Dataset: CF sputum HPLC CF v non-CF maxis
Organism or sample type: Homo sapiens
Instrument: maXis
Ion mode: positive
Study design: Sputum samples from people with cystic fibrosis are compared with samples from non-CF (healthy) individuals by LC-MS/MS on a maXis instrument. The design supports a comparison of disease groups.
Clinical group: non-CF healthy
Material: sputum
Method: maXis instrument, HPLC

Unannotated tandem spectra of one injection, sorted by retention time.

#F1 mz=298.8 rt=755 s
20-100%: 110.1	236.1	275.1
5-20%: 84.8	91.1	93.0	109.1	110.0	113.1	124.1	124.1	124.6	136.1	137.1	138.1	140.1	149.1	152.1	156.1	164.0	182.1	197.9	202.1	204.8	205.1	207.1	215.1	224.1	225.1	227.1	227.6	236.6	237.0	238.6	247.1	258.1

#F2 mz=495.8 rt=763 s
20-100%: 127.1	155.1
5-20%: 54.7	71.7	79.1	101.1	116.1	128.1	142.1	156.1	167.1	224.1	226.1	244.1	252.1	253.1	300.3	318.2	323.2	341.2	366.2	366.2	370.2	370.7	371.2	398.8	405.3	418.7	431.9	457.3	467.3	478.4

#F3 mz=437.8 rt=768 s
20-100%: 127.1	155.1
5-20%: 56.8	66.6	89.9	107.5	113.4	127.0	127.1	128.1	148.1	156.0	156.1	186.1	186.7	195.1	196.1	228.2	229.1	244.1	252.1	253.1	254.2	263.7	280.1	283.2	299.0	312.2	312.7	321.2	349.2	360.7	380.2	380.9	381.2	409.2

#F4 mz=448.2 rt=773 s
20-100%: 127.1	155.1	244.1	245.1	331.2
5-20%: 54.7	129.1	147.1	149.0	154.8	156.1	157.1	181.1	185.1	212.1	226.1	227.1	246.9	255.1	269.2	283.2	296.1	298.0	298.1	300.2	323.2	326.7	332.2	352.2	366.0	370.1	370.2	398.3	400.4	422.2	434.2

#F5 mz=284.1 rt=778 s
20-100%: 152.1
5-20%: 101.8	109.1	135.0	153.0	153.1
0-5%: 65.6	70.8	82.2	82.7	97.8	106.9	110.0	110.1	115.1	129.0	134.1	142.5	151.9	186.1	191.9	192.9	219.0	239.0	256.9	262.9

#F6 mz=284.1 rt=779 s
20-100%: 135.0	152.1
5-20%: 110.0	153.0
0-5%: 48.1	73.3	79.5	83.7	99.0	109.1	109.9	112.1	114.0	115.0	136.0	136.9	151.9	152.0	154.1	154.4	183.9	190.9	194.9	199.0

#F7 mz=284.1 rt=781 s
20-100%: 135.0	152.1
5-20%: 77.4	134.0	136.1	137.1	153.0
0-5%: 62.3	68.6	108.1	110.0	112.6	119.1	120.1	136.0	141.1	142.9	148.0	178.9	181.9	218.1	237.1

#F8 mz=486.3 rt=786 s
20-100%: 127.1	155.1	252.1
5-20%: 98.1	156.1	195.1	196.1	224.1	244.1	349.2	360.7	361.2	380.2	409.2	410.3	477.3
0-5%: 54.6	56.7	92.2	104.3	115.6	128.1	132.7	140.2	144.1	167.1	223.1	227.1	245.1	264.2	283.2	284.2	312.2	312.7	408.2	409.7

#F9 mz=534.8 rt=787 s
20-100%: 127.1	155.1	224.1	244.1	252.1	349.2	457.8
5-20%: 63.4	70.3	73.6	128.1	156.1	183.1	185.1	189.2	195.1	200.1	201.1	235.1	244.2	245.1	295.1	346.9	355.2	360.7	361.2	376.2	409.2	429.9	440.3	446.2	458.3	458.8	461.8	488.9	534.8

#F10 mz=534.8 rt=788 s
20-100%: 127.1	155.1	195.1	252.1	349.2	457.8
5-20%: 73.7	85.2	129.1	129.1	143.9	156.1	159.0	167.1	182.2	224.2	244.1	253.1	257.0	274.1	292.2	312.2	321.3	350.2	352.2	359.6	361.2	361.7	380.3	409.2	409.7	446.3	458.3	464.5	526.3	534.8

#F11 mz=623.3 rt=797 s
20-100%: 244.1	331.2
5-20%: 130.1	147.1	148.1	155.1	185.1	216.1	227.1	245.1	246.1	252.1	332.2	477.3	553.3

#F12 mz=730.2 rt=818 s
20-100%: 155.1	244.1	331.2
5-20%: 72.5	91.8	116.1	126.9	129.1	147.1	165.1	186.1	187.1	207.4	229.1	245.1	252.1	264.2	332.2	333.2	337.1	343.2	505.8	516.3	586.7	694.4
0-5%: 84.7	156.1	227.1	246.1

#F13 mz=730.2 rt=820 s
20-100%: 244.1	331.2
5-20%: 127.1	141.1	147.1	155.1	156.1	227.1	245.1	246.1	252.1	253.1	331.1	332.2	349.2	441.2	540.8
0-5%: 88.0	130.1	194.1	350.2	458.3	516.3

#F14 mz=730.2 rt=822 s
20-100%: 244.1	331.2
5-20%: 127.1	147.1	155.1	245.1	252.1	253.1	469.3	491.1	516.3
0-5%: 108.7	129.1	185.1	227.1	308.9	313.2	332.2	333.2	349.2	446.3	477.3	498.3	602.9	624.4	678.9

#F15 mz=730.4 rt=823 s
20-100%: 244.1	331.2
5-20%: 127.1	155.1	219.1	227.1	245.1	246.1	252.1	314.1	333.2	516.3	634.3	660.3
0-5%: 68.7	124.5	156.1	226.1	286.2	295.0	332.2	349.2	376.2

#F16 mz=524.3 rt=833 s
20-100%: 133.1	136.1	231.1	248.1	249.2	279.1
5-20%: 54.1	60.7	105.8	110.1	134.1	165.9	185.1	186.1	188.1	202.1	206.2	207.1	213.1	214.1	224.1	230.1	232.1	233.1	233.1	248.3	249.1	250.2	251.1	277.2	278.2	286.5	364.6	392.2	405.8	407.2

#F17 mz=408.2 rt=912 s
20-100%: 146.1	159.1	188.1	205.1
5-20%: 88.0	96.0	101.1	110.1	112.1	119.1	132.1	136.1	157.1	189.1	198.1	210.1	226.1	245.8	256.1	257.8	260.5	283.2	283.5	299.2	299.7	309.7	310.2	320.5	324.9	348.2	353.7	353.8	355.2	357.2	367.2	373.2

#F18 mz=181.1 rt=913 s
20-100%: 124.1
5-20%: 69.0	72.4	96.0	96.1	97.0	99.6	100.9	103.3	113.9	117.0	117.1	118.4	123.1	125.1	142.9	163.1	181.1
0-5%: 98.0	142.1

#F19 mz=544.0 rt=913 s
20-100%: 159.1	183.2	188.1	205.1
5-20%: 51.8	65.5	82.4	116.1	146.1	189.1	206.1	211.2	255.1	273.1	307.8	318.2	363.5	367.7	396.5	396.5	405.9	406.2	415.3	416.3	425.0	450.3	475.9	479.8	486.0	507.5	526.3
0-5%: 102.1	133.1	187.1	226.1	397.5

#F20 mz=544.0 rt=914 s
20-100%: 188.1	205.1
5-20%: 146.1	159.1	183.2	184.2	189.1	206.1	211.2	367.2	405.9	406.2	406.6	415.2
0-5%: 46.0	101.1	118.1	131.1	132.1	134.0	147.1	187.1	272.1	353.9	368.9	396.5	396.9	399.3	400.2	401.7	406.9	442.5	466.9	476.1	526.3	544.3

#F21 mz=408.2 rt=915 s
20-100%: 146.1	159.1	188.1	189.1	205.1
5-20%: 101.1	110.1	115.1	129.1	130.1	144.1	160.1	170.1	183.2	190.1	255.1	272.1	283.2	298.7	310.8	320.2	355.2	367.2	367.7	372.2
0-5%: 102.1	118.1	132.1	147.1	169.1	174.1	187.1	226.1	256.1	309.8	353.2

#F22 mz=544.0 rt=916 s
20-100%: 159.1	183.2	188.1	205.1
5-20%: 189.1	190.1	206.1	211.2	396.9	397.2	399.9	405.9	406.2	415.2	544.3
0-5%: 79.3	146.1	158.6	184.2	187.1	310.9	363.2	367.2	369.2	396.5	396.9	397.6	406.0	406.9	423.9	428.9	443.0	466.6	466.9	471.2	507.5

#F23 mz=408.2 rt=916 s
20-100%: 146.1	159.1	188.1	205.1	255.1
5-20%: 101.1	132.1	144.1	170.1	189.1	226.1	283.2	290.7	298.7	320.2	344.2	353.2	355.2	367.2	367.7	368.9	372.2
0-5%: 129.1	130.1	182.1	183.2	184.2	213.1	240.1	258.1	272.1	295.7	320.5	344.7	346.2	368.2

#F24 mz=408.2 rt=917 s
20-100%: 101.1	146.1	159.1	188.1	205.1
5-20%: 110.1	129.1	130.1	132.1	144.1	147.1	171.1	183.2	189.1	190.1	213.1	226.1	240.1	255.1	258.1	272.1	283.2	298.7	299.2	310.8	345.2	353.2	367.2	367.7
0-5%: 198.1	207.6	273.1	282.8	390.9	406.6	408.2

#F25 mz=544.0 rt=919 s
20-100%: 188.1	205.1
5-20%: 66.3	91.0	101.1	122.4	130.1	132.1	142.0	146.1	159.1	180.7	181.1	183.2	187.2	187.6	189.1	206.1	206.1	211.2	212.2	240.1	309.7	318.2	321.1	362.5	367.2	396.6	405.9	406.2	415.2	416.2	438.3	530.3	535.8	544.3

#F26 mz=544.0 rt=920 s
20-100%: 159.1	188.1	205.1	211.1
5-20%: 59.8	129.1	132.1	146.0	160.1	183.2	187.1	189.1	191.1	206.1	212.1	256.1	272.1	276.2	353.9	363.2	368.9	396.5	406.2	406.5	415.3	416.2	466.6	507.5	544.3
0-5%: 64.3	179.1	190.1	346.2	367.2	396.9	405.9

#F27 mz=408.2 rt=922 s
20-100%: 146.1	188.1
5-20%: 84.0	110.1	130.1	144.1	145.1	159.1	182.1	183.2	187.1	189.1	205.1	206.1	219.7	226.1	226.8	233.2	249.2	255.1	258.1	272.1	298.7	309.7	310.9	353.7	354.2	355.2	355.2	358.1	363.2	367.1	367.2	367.7	372.2	397.2

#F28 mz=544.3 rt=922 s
20-100%: 159.1	183.2	188.1	189.1	205.1
5-20%: 130.1	132.1	146.1	146.2	166.5	182.1	187.1	203.1	206.1	213.2	227.1	229.1	242.2	267.2	272.1	298.7	318.2	320.9	353.2	363.2	367.2	391.4	396.6	397.9	405.9	406.2	409.9	415.2	418.3	472.8	507.6

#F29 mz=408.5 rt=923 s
20-100%: 146.1	188.1	205.1	272.1	367.2	367.7
5-20%: 101.1	102.1	115.1	120.1	129.1	130.1	132.1	142.1	144.1	149.8	159.1	160.1	178.1	181.1	183.2	189.1	212.1	226.1	241.1	249.2	255.1	269.7	283.2	283.5	318.1	327.2	338.2	353.2	355.2	363.5

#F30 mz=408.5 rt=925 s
20-100%: 146.1	159.1	188.1
5-20%: 53.0	102.1	106.1	110.1	130.1	132.1	144.1	153.1	165.1	189.1	198.1	205.1	213.1	226.1	227.1	235.1	235.8	245.8	249.2	255.1	272.1	283.5	283.8	290.7	310.8	320.5	338.2	348.5	355.2	363.7	367.2	399.7	408.3
